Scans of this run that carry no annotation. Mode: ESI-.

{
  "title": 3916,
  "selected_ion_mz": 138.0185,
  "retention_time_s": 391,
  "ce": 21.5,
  "Mz": [53.064,60.968,70.895,94.938,108.020,111.008,114.101,138.018],
  "intensity": [0.037,0.040,0.036,0.037,0.143,0.049,0.046,1.000]
}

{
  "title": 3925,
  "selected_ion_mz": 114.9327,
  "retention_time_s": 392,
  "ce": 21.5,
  "Mz": [68.994,97.930,99.924,114.933],
  "intensity": [0.066,0.090,0.990,1.000]
}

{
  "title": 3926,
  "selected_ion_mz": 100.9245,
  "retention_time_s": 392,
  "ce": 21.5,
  "Mz": [99.924,100.925,100.932,100.967,101.023],
  "intensity": [0.313,0.281,1.000,0.006,0.008]
}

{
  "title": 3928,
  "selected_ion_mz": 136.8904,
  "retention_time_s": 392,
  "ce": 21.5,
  "Mz": [59.031,69.099,93.033,136.890],
  "intensity": [0.014,0.296,0.096,1.000]
}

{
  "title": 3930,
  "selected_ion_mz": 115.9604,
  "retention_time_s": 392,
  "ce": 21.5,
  "Mz": [99.924],
  "intensity": [1.000]
}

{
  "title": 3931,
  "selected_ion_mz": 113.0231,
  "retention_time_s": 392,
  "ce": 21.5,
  "Mz": [68.994],
  "intensity": [1.000]
}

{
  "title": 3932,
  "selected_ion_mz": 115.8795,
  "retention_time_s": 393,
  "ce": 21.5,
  "Mz": [70.000,99.924,115.879],
  "intensity": [0.066,1.000,0.060]
}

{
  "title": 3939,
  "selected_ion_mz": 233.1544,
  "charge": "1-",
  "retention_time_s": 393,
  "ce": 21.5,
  "Mz": [159.064,186.946,233.154],
  "intensity": [0.008,0.009,1.000]
}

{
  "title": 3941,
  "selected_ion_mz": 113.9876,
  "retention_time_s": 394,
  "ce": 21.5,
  "Mz": [68.994,69.952,69.956,69.998,97.930,113.988],
  "intensity": [1.000,0.055,0.432,0.873,0.787,0.141]
}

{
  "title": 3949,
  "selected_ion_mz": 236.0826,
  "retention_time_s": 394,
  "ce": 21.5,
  "Mz": [91.930,103.919,176.024,178.040,181.837,190.927,236.085],
  "intensity": [0.282,0.420,0.615,1.000,0.110,0.118,0.211]
}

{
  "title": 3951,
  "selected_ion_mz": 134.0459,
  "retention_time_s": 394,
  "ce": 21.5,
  "Mz": [101.932,115.919,116.919,117.917,134.046],
  "intensity": [0.056,0.029,1.000,0.193,0.235]
}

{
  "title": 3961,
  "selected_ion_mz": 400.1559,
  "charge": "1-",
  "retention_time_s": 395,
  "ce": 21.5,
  "Mz": [68.038,90.903,99.924,100.932,115.919,116.927,144.922,153.144,282.170,355.158],
  "intensity": [0.020,0.026,0.503,0.128,0.377,0.030,0.384,0.022,0.024,1.000]
}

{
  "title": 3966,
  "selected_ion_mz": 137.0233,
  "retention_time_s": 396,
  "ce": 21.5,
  "Mz": [61.020,93.033,99.925,108.020,137.023],
  "intensity": [0.139,0.996,0.149,0.165,1.000]
}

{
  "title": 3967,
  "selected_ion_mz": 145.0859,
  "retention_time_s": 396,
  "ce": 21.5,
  "Mz": [99.924,100.932,101.059,101.932,115.919,116.919,116.927],
  "intensity": [0.057,0.381,0.020,0.039,1.000,0.115,0.042]
}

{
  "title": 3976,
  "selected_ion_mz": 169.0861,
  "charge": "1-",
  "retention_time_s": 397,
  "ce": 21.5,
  "Mz": [50.941,57.991,71.049,97.064,125.059,125.096,169.086],
  "intensity": [0.033,0.030,0.057,0.056,0.108,1.000,0.362]
}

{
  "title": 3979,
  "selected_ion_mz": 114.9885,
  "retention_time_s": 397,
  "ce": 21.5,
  "Mz": [68.994,69.046,97.930,99.924],
  "intensity": [0.092,0.199,0.093,1.000]
}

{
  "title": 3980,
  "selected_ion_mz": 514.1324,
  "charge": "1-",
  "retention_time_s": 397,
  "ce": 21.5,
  "Mz": [69.949,99.924,158.973,187.095,199.851,200.858,336.251,355.159,455.083],
  "intensity": [1.000,0.941,0.118,0.107,0.665,0.944,0.102,0.500,0.153]
}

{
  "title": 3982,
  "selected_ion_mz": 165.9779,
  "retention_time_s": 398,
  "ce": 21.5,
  "Mz": [70.984,165.978],
  "intensity": [0.183,1.000]
}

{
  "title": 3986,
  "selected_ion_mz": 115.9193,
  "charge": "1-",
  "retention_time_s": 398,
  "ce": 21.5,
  "Mz": [99.924,115.919],
  "intensity": [0.114,1.000]
}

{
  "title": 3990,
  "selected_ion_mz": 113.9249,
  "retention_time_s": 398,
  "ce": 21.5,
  "Mz": [68.994,69.998,97.930,113.925],
  "intensity": [0.278,0.277,0.128,1.000]
}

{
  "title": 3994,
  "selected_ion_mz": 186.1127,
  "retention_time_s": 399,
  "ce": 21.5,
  "Mz": [70.951,125.096,141.904,142.095,142.897,158.892,163.923,186.113],
  "intensity": [0.164,0.723,0.050,0.031,0.039,0.081,0.025,1.000]
}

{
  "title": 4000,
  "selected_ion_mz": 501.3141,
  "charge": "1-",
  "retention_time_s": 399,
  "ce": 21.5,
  "Mz": [52.759,55.700,55.703,71.124,71.129,71.133,72.189,100.986,112.143,145.357,153.542,501.313],
  "intensity": [0.018,0.021,0.050,0.034,0.066,0.043,0.019,0.017,0.018,0.019,0.019,1.000]
}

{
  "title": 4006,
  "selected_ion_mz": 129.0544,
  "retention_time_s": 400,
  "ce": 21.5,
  "Mz": [70.010,85.028,99.924,101.023,129.055],
  "intensity": [1.000,0.373,0.465,0.146,0.306]
}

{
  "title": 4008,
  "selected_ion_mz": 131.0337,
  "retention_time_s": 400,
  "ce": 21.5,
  "Mz": [85.064,87.043,98.938,99.924,113.925,118.903,131.033],
  "intensity": [0.116,0.228,0.065,0.330,1.000,0.041,0.127]
}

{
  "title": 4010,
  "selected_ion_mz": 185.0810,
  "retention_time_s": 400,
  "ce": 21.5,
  "Mz": [92.946,101.949,123.080,125.096,127.888,132.008,138.890,139.888,140.899,141.091,141.904,149.865,156.893,185.081],
  "intensity": [0.059,0.059,0.085,0.178,0.073,0.057,0.089,0.100,0.264,1.000,0.078,0.064,0.344,0.742]
}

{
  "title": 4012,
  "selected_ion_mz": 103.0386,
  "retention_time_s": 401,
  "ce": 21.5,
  "Mz": [56.084,57.033,99.924,100.924,103.039],
  "intensity": [0.108,1.000,0.168,0.712,0.707]
}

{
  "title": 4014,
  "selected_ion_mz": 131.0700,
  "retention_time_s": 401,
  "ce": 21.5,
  "Mz": [85.064,87.044,98.938,99.924,113.925,131.070],
  "intensity": [0.105,0.230,0.066,0.366,1.000,0.224]
}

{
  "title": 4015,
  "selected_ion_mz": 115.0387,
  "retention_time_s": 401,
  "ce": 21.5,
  "Mz": [68.932,68.994,97.930,99.924],
  "intensity": [0.281,0.094,0.092,1.000]
}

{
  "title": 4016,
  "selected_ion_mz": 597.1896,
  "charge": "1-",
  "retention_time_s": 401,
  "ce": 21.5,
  "Mz": [79.005,100.932,104.080,112.984,115.919,158.974,163.857,189.968,227.067,301.154,366.181,407.752,423.219,471.946],
  "intensity": [0.066,0.158,0.062,0.175,0.482,1.000,0.073,0.068,0.064,0.064,0.071,0.094,0.073,0.076]
}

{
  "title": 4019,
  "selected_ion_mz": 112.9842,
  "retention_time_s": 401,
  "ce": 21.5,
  "Mz": [68.994,112.984],
  "intensity": [1.000,0.100]
}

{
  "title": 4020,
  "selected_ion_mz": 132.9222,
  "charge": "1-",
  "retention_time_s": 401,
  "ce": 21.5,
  "Mz": [100.932,115.919,116.919,132.922],
  "intensity": [0.092,1.000,0.042,0.179]
}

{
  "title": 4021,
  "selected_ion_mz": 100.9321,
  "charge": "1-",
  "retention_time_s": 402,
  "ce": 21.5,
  "Mz": [99.924,100.897,100.925,100.932,100.964],
  "intensity": [0.289,0.007,0.217,1.000,0.007]
}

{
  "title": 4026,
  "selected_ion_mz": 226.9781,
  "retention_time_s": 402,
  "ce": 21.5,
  "Mz": [59.022,68.994,70.983,70.986,80.941,112.984,185.007],
  "intensity": [0.026,0.079,0.141,0.027,0.024,1.000,0.027]
}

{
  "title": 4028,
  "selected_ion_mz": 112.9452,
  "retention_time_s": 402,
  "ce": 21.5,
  "Mz": [68.994],
  "intensity": [1.000]
}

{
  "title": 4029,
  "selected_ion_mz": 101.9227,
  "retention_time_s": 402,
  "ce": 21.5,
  "Mz": [99.924,101.923],
  "intensity": [1.000,0.538]
}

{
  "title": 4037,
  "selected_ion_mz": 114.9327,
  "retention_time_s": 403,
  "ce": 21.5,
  "Mz": [68.994,97.930,99.924,114.933],
  "intensity": [0.140,0.086,0.939,1.000]
}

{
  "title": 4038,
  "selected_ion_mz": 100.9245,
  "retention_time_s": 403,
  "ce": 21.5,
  "Mz": [83.929,100.925],
  "intensity": [0.028,1.000]
}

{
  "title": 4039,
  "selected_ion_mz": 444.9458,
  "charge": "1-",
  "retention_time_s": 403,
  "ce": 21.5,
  "Mz": [54.954,235.203,416.256,418.033],
  "intensity": [0.776,0.836,0.932,1.000]
}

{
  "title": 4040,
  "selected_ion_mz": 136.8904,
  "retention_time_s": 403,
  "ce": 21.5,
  "Mz": [69.097,69.101,93.033,106.927,136.890],
  "intensity": [0.164,0.167,0.095,0.015,1.000]
}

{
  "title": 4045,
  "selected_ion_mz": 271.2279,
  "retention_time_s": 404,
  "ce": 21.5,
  "Mz": [59.012,271.228],
  "intensity": [0.032,1.000]
}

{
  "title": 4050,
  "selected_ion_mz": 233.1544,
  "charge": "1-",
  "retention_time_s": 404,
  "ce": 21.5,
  "Mz": [83.049,159.065,164.904,188.942,233.154],
  "intensity": [0.012,0.013,0.008,0.012,1.000]
}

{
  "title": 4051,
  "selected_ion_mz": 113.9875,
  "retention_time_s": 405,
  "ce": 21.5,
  "Mz": [68.994,69.998,97.930,113.988],
  "intensity": [1.000,0.876,0.400,0.180]
}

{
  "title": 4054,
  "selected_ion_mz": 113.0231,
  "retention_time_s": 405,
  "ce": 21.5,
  "Mz": [68.994],
  "intensity": [1.000]
}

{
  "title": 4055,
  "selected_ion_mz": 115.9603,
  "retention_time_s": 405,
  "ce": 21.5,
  "Mz": [99.924,115.957],
  "intensity": [1.000,0.042]
}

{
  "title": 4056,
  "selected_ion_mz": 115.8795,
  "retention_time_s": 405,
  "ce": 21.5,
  "Mz": [99.924,115.882],
  "intensity": [1.000,0.048]
}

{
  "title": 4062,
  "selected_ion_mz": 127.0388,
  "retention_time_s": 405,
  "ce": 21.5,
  "Mz": [60.487,70.751,70.755,73.790,77.257,83.049,85.281,85.375,127.039],
  "intensity": [0.254,0.437,0.995,0.200,0.223,1.000,0.233,0.237,0.583]
}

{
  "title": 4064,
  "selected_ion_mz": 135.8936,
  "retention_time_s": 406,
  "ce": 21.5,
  "Mz": [93.033,123.889,125.096,135.893],
  "intensity": [0.062,0.046,0.044,1.000]
}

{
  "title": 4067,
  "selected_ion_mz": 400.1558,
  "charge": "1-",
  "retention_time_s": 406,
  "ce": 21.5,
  "Mz": [99.924,100.932,115.919,116.927,144.922,355.158],
  "intensity": [0.562,0.165,0.352,0.046,0.400,1.000]
}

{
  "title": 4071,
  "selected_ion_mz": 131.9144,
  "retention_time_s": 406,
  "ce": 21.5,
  "Mz": [99.924,100.932,115.919],
  "intensity": [0.069,0.065,1.000]
}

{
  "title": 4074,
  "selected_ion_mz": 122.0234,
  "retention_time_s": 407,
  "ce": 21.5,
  "Mz": [66.912,94.028,122.024],
  "intensity": [0.066,0.485,1.000]
}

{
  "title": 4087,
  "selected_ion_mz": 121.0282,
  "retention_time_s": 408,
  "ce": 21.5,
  "Mz": [57.051,83.071,94.028,121.028],
  "intensity": [0.018,0.019,0.053,1.000]
}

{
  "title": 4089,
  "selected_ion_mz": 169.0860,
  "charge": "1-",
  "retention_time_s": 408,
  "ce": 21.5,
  "Mz": [71.049,97.064,123.080,125.059,125.096,126.100,141.092,151.929,167.139,169.086],
  "intensity": [0.081,0.072,0.039,0.088,1.000,0.036,0.047,0.031,0.034,0.436]
}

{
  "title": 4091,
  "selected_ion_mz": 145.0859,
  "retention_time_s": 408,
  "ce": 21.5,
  "Mz": [99.924,100.932,101.059,101.932,115.919,116.919,116.927,145.086],
  "intensity": [0.052,0.711,0.035,0.069,1.000,0.092,0.039,0.026]
}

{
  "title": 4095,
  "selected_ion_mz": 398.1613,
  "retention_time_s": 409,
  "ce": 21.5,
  "Mz": [97.930,113.925,128.897,142.928,185.900,241.947,274.005,286.909,353.163],
  "intensity": [0.472,0.244,0.119,0.416,0.128,0.122,0.131,0.173,1.000]
}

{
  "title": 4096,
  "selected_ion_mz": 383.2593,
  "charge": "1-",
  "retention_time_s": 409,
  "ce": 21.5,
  "Mz": [207.140,383.260],
  "intensity": [0.020,1.000]
}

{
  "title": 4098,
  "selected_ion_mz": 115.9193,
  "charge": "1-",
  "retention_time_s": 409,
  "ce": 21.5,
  "Mz": [71.020,99.924,115.919],
  "intensity": [0.016,0.107,1.000]
}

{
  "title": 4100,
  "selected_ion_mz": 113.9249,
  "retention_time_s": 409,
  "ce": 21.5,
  "Mz": [59.049,65.022,68.994,69.998,75.936,76.907,97.930,113.925],
  "intensity": [0.007,0.008,0.317,0.310,0.007,0.007,0.109,1.000]
}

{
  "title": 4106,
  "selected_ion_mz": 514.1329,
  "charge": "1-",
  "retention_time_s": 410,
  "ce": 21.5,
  "Mz": [63.983,99.924,156.959,158.974,199.850,200.858,258.900,355.158,400.027,455.082,483.022,497.537],
  "intensity": [0.077,1.000,0.081,0.161,0.516,0.891,0.140,0.548,0.078,0.113,0.073,0.075]
}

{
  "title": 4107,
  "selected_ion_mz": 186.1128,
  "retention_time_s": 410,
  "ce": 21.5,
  "Mz": [70.982,70.986,125.096,141.903,142.094,142.897,158.892,169.086,186.113],
  "intensity": [0.058,0.067,0.697,0.037,0.041,0.036,0.102,0.025,1.000]
}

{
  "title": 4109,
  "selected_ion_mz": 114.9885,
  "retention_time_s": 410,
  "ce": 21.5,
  "Mz": [68.994,97.930,99.924],
  "intensity": [0.109,0.099,1.000]
}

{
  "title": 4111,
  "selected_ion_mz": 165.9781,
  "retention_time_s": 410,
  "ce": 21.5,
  "Mz": [79.115,84.911,165.978],
  "intensity": [0.028,0.028,1.000]
}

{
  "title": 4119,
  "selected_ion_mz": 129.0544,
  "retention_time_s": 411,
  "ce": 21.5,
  "Mz": [52.904,54.909,66.072,70.952,84.959,85.028,94.008,99.924,101.023,108.951,129.055],
  "intensity": [0.153,0.141,0.145,1.000,0.149,0.650,0.161,0.607,0.286,0.174,0.339]
}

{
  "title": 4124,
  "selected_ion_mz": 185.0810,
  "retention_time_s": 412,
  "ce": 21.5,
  "Mz": [54.906,113.060,123.080,125.096,140.899,141.091,141.904,156.894,159.019,167.071,185.081],
  "intensity": [0.060,0.081,0.181,0.273,0.257,1.000,0.068,0.419,0.069,0.071,0.742]
}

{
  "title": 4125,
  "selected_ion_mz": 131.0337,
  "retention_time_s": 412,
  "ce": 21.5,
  "Mz": [62.981,85.064,87.044,98.938,99.924,113.925,131.033],
  "intensity": [0.043,0.149,0.257,0.047,0.260,1.000,0.128]
}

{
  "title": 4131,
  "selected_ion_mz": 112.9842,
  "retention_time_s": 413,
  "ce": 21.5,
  "Mz": [68.994,112.984],
  "intensity": [1.000,0.091]
}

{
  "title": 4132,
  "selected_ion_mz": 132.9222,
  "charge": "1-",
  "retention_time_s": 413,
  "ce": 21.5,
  "Mz": [100.932,115.919,116.919,132.922],
  "intensity": [0.084,1.000,0.047,0.189]
}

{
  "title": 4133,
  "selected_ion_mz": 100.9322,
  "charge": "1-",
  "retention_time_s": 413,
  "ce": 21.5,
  "Mz": [99.924,100.902,100.925,100.932,100.966],
  "intensity": [0.284,0.006,0.237,1.000,0.007]
}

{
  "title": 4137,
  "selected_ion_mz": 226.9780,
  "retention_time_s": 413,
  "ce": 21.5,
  "Mz": [68.994,71.089,112.984,158.974],
  "intensity": [0.079,0.031,1.000,0.055]
}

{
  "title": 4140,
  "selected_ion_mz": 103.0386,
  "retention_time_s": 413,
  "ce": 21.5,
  "Mz": [57.033,89.924,99.924,100.924,103.038],
  "intensity": [1.000,0.144,0.268,0.787,0.703]
}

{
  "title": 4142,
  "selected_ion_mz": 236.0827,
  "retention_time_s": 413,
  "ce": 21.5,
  "Mz": [57.909,91.930,103.919,141.182,145.929,160.857,174.009,176.024,178.040,187.113,190.928,206.824,236.083],
  "intensity": [0.110,0.195,0.472,0.103,0.143,0.109,0.217,0.703,1.000,0.129,0.172,0.115,0.293]
}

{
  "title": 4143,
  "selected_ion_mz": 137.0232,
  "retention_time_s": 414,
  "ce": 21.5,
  "Mz": [84.935,93.033,137.023],
  "intensity": [0.167,1.000,0.888]
}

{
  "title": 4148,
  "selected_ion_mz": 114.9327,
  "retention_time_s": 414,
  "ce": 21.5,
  "Mz": [68.994,97.930,99.924,114.933],
  "intensity": [0.102,0.098,0.949,1.000]
}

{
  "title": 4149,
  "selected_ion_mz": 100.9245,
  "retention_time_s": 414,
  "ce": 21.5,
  "Mz": [99.924,100.903,100.925,100.932,100.965],
  "intensity": [0.314,0.006,0.266,1.000,0.007]
}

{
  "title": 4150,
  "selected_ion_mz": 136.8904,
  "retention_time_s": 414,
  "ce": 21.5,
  "Mz": [75.984,93.033,136.890],
  "intensity": [0.013,0.101,1.000]
}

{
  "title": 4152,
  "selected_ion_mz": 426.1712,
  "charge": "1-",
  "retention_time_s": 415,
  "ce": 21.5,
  "Mz": [71.098,71.102,73.922,91.932,99.924,100.932,115.919,144.923,202.880,290.341,381.174,398.300],
  "intensity": [0.141,0.137,0.060,0.060,0.671,0.180,0.275,0.329,0.062,0.067,1.000,0.071]
}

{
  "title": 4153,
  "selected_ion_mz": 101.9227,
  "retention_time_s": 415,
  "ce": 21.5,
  "Mz": [99.924,101.923],
  "intensity": [1.000,0.455]
}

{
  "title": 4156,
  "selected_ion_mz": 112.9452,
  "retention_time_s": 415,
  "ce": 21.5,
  "Mz": [68.994],
  "intensity": [1.000]
}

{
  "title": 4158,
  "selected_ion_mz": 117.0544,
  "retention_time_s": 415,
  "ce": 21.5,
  "Mz": [73.028,99.924,100.924],
  "intensity": [0.050,1.000,0.190]
}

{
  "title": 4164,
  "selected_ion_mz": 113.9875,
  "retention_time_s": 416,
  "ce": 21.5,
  "Mz": [68.994,69.998,97.930,113.988],
  "intensity": [1.000,0.779,0.560,0.194]
}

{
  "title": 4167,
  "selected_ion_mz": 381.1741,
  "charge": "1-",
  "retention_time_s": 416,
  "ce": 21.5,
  "Mz": [99.925,100.932,108.903,116.927,287.832,337.184,353.868,381.174],
  "intensity": [0.011,0.011,0.009,0.083,0.008,0.015,0.009,1.000]
}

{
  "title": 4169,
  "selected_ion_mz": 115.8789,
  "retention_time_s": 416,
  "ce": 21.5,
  "Mz": [70.247,99.924,115.879],
  "intensity": [0.166,1.000,0.060]
}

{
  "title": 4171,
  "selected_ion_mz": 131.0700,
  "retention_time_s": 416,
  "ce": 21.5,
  "Mz": [59.012,69.947,69.951,85.065,87.044,98.938,99.924,113.925,131.070],
  "intensity": [0.039,0.095,0.320,0.094,0.263,0.076,0.284,1.000,0.214]
}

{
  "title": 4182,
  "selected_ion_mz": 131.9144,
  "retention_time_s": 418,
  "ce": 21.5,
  "Mz": [99.924,100.932,115.919],
  "intensity": [0.066,0.054,1.000]
}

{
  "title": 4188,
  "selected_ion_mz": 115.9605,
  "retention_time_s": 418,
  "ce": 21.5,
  "Mz": [70.590,99.924],
  "intensity": [0.122,1.000]
}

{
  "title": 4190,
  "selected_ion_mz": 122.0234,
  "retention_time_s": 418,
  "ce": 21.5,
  "Mz": [68.975,85.876,94.028,107.114,122.023],
  "intensity": [0.058,0.070,0.326,0.062,1.000]
}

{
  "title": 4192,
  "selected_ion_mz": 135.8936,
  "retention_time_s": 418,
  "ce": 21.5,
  "Mz": [78.003,78.063,93.033,99.924,135.894],
  "intensity": [0.038,0.036,0.060,0.089,1.000]
}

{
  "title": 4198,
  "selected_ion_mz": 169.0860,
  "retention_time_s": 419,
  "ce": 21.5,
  "Mz": [71.049,97.064,123.080,125.060,125.096,169.086],
  "intensity": [0.076,0.075,0.032,0.070,1.000,0.388]
}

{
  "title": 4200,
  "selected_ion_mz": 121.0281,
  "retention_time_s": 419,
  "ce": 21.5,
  "Mz": [94.028,104.875,121.028],
  "intensity": [0.045,0.025,1.000]
}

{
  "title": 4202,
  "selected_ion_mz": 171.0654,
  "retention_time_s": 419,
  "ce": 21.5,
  "Mz": [109.064,115.920,127.075,127.112,161.945,169.115,171.065],
  "intensity": [0.085,0.099,1.000,0.144,0.061,0.058,0.286]
}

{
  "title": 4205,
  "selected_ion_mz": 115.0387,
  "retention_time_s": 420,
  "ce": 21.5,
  "Mz": [68.994,97.930,99.924],
  "intensity": [0.063,0.106,1.000]
}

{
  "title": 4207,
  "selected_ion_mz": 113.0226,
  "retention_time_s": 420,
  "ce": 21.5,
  "Mz": [68.994],
  "intensity": [1.000]
}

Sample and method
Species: Solanum lycopersicum
Mass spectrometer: Thermo Q Exactive Plus Orbitrap
Sample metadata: material: roots; extract: isopropanol/chloroform/methanol lipid extraction; treatment: control (no waterlogging); strain: Moneymaker; method: C30 reversed phase, negative mode; chromatography: Reversed phase; Thermo Accucore C30 (150 x 2.1mm,2.6um)
Title: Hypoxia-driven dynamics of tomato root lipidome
